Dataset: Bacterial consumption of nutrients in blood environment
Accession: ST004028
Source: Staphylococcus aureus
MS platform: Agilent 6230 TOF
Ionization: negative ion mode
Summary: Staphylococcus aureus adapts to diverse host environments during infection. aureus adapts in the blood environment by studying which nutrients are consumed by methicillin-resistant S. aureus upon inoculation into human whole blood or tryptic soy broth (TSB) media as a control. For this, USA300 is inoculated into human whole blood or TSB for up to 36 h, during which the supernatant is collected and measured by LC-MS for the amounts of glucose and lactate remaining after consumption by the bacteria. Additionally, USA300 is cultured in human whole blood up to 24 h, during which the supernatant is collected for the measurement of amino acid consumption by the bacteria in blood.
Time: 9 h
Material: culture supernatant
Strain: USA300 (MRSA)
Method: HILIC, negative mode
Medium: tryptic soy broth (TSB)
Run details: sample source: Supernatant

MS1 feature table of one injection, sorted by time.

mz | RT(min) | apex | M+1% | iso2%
405.139 | 7.08 | 1.8e4 | - | -
772.795 | 7.08 | 6.7e3 | - | -
1038.000 | 7.08 | 6.4e3 | - | -
420.149 | 7.10 | 3.0e4 | 23 | -
337.151 | 7.10 | 2.6e4 | 17 | -
511.255 | 7.10 | 2.3e4 | 30 | -
332.921 | 7.10 | 2.1e4 | - | -
650.387 | 7.10 | 1.7e4 | 48 | -
484.869 | 7.10 | 1.4e4 | - | -
349.169 | 7.10 | 1.2e4 | 24 | -
552.857 | 7.10 | 1.2e4 | - | -
718.372 | 7.10 | 9.3e3 | 41 | -
636.819 | 7.10 | 8.8e3 | - | -
704.806 | 7.10 | 8.2e3 | 73 | -
449.235 | 7.10 | 5.8e3 | - | -
352.161 | 7.12 | 3.5e4 | 20 | -
388.214 | 7.12 | 2.9e4 | - | -
416.882 | 7.12 | 1.7e4 | - | -
306.155 | 7.12 | 1.6e4 | - | -
349.111 | 7.12 | 1.2e4 | 25 | -
500.844 | 7.12 | 1.1e4 | - | -
442.226 | 7.12 | 1.0e4 | - | -
568.831 | 7.12 | 9.4e3 | - | -
720.780 | 7.12 | 7.6e3 | - | -
442.170 | 7.12 | 6.9e3 | - | -
426.235 | 7.12 | 6.9e3 | - | -
788.767 | 7.12 | 6.2e3 | - | -
254.905 | 7.12 | 6.2e3 | - | -
804.743 | 7.12 | 5.7e3 | - | -
457.027 | 7.12 | 5.3e3 | - | -
348.895 | 7.13 | 2.1e4 | - | -
281.124 | 7.13 | 9.8e3 | - | -
584.805 | 7.13 | 9.0e3 | - | -
652.792 | 7.13 | 8.1e3 | - | -
736.754 | 7.13 | 6.8e3 | - | -
148.050 | 7.13 | 6.6e3 | - | -
820.716 | 7.13 | 5.3e3 | - | -
432.856 | 7.15 | 1.6e4 | - | -
668.766 | 7.15 | 8.1e3 | - | -
752.728 | 7.15 | 7.9e3 | - | -
280.907 | 7.17 | 3.3e4 | - | -
684.739 | 7.17 | 1.0e4 | - | -
768.702 | 7.17 | 8.6e3 | - | -
836.690 | 7.17 | 6.8e3 | - | -
321.051 | 7.18 | 3.9e4 | - | -
852.662 | 7.18 | 7.0e3 | - | -
366.867 | 7.18 | 7.0e3 | - | -
786.677 | 7.18 | 5.3e3 | - | -
556.962 | 7.18 | 5.3e3 | - | -
532.791 | 7.20 | 1.5e4 | - | -
618.751 | 7.20 | 6.0e3 | - | -
282.906 | 7.20 | 5.9e3 | - | -
182.044 | 7.22 | 1.4e4 | - | -
405.013 | 7.22 | 1.1e4 | - | -
473.001 | 7.22 | 7.4e3 | - | -
323.051 | 7.22 | 7.0e3 | - | -
250.028 | 7.23 | 7.1e3 | - | -
114.054 | 7.25 | 1.5e4 | - | -
198.016 | 7.25 | 1.0e4 | - | -
266.003 | 7.25 | 8.2e3 | - | -
488.975 | 7.27 | 6.2e3 | - | -
322.055 | 7.27 | 5.9e3 | - | -
382.929 | 7.28 | 1.0e4 | - | -
466.889 | 7.28 | 8.7e3 | - | -
1022.648 | 7.30 | 6.5e3 | - | -
215.006 | 7.32 | 4.6e4 | 7 | 10
298.967 | 7.32 | 1.4e4 | - | -
366.954 | 7.32 | 1.1e4 | - | -
450.916 | 7.32 | 9.4e3 | - | -
618.837 | 7.32 | 7.6e3 | - | -
702.797 | 7.32 | 7.1e3 | - | -
301.054 | 7.32 | 6.0e3 | - | -
550.851 | 7.32 | 5.8e3 | - | -
786.758 | 7.32 | 5.3e3 | - | -
199.032 | 7.33 | 4.5e4 | - | -
201.086 | 7.33 | 7.3e3 | - | -
602.862 | 7.33 | 5.8e3 | - | -
434.942 | 7.33 | 5.2e3 | - | -
534.876 | 7.35 | 8.7e3 | - | -
267.018 | 7.35 | 7.5e3 | - | -
407.100 | 7.35 | 5.6e3 | - | -
282.993 | 7.37 | 1.5e4 | - | -
518.901 | 7.37 | 5.6e3 | - | -
864.173 | 7.48 | 5.8e3 | 54 | -
665.214 | 7.50 | 3.4e4 | 31 | 8
963.102 | 7.50 | 1.2e4 | 40 | 38
701.192 | 7.50 | 9.2e3 | 37 | 47
1031.089 | 7.50 | 7.7e3 | 48 | 54
1047.064 | 7.50 | 7.2e3 | 41 | 43
785.151 | 7.50 | 6.1e3 | 42 | -
879.141 | 7.52 | 2.2e4 | 35 | 30
779.207 | 7.52 | 1.8e4 | 32 | -
947.129 | 7.52 | 1.1e4 | 43 | 32
863.167 | 7.53 | 1.4e4 | - | -
575.233 | 7.58 | 5.8e3 | - | -
145.060 | 7.63 | 2.3e4 | 11 | -
213.047 | 7.65 | 9.1e3 | - | -
345.176 | 7.67 | 1.5e4 | 25 | -
196.071 | 7.68 | 2.2e4 | - | -
198.945 | 7.68 | 8.5e3 | - | -
